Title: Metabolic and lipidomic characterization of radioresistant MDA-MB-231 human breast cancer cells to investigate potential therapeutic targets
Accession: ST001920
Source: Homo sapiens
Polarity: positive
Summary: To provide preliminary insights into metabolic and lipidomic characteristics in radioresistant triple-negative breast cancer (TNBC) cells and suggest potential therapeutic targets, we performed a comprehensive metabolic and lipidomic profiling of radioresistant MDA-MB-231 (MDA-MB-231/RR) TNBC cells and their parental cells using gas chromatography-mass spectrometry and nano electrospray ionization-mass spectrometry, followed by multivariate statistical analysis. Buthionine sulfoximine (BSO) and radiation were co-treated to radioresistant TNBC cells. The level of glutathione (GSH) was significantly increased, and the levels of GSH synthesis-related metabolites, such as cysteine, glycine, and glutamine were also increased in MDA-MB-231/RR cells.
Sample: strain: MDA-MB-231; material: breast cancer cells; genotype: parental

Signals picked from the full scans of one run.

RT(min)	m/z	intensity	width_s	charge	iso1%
0.02	811.9	1.8e4	2	-	-
0.03	747.5	2.3e4	6	-	-
0.03	562.6	1.9e4	2	-	-
0.03	1036.1	2.3e4	1	-	-
0.03	823.1	2.5e4	1	-	-
0.03	984.6	1.7e4	1	-	-
0.03	623.1	1.7e4	1	-	-
0.04	598.6	2.2e4	7	1	47
0.04	686.0	1.9e4	2	-	-
0.04	780.6	1.8e4	7	-	-
0.04	834.2	2.1e4	5	-	-
0.04	627.0	2.1e4	2	-	-
0.04	836.3	1.8e4	1	1	78
0.04	597.9	1.7e4	1	-	-
0.04	578.0	2.9e4	5	-	-
0.04	608.5	2.1e4	2	-	-
0.05	935.4	2.4e4	1	-	-
0.05	688.3	1.9e4	0	-	-
0.05	704.5	2.4e4	4	-	-
0.05	1034.8	1.7e4	2	-	-
0.05	782.5	3.5e4	2	-	-
0.05	1033.4	2.3e4	2	-	-
0.06	814.8	2.5e4	1	-	-
0.06	508.6	2.4e4	4	-	-
0.06	833.3	2.2e4	4	-	-
0.06	612.3	2.1e4	2	-	-
0.06	799.0	1.9e4	1	-	-
0.06	1127.6	1.9e4	1	-	-
0.06	612.9	1.7e4	5	-	-
0.06	818.0	3.2e4	3	-	-
0.06	895.8	2.6e4	4	-	-
0.06	734.2	2.4e4	1	-	-
0.06	719.9	2.3e4	3	-	-
0.06	1046.3	2.2e4	1	-	-
0.06	808.3	3.0e4	1	-	-
0.06	775.1	2.4e4	4	-	-
0.06	1042.2	2.3e4	1	-	-
0.06	795.6	2.1e4	3	-	-
0.06	987.0	2.1e4	1	-	-
0.06	832.5	2.0e4	4	-	-
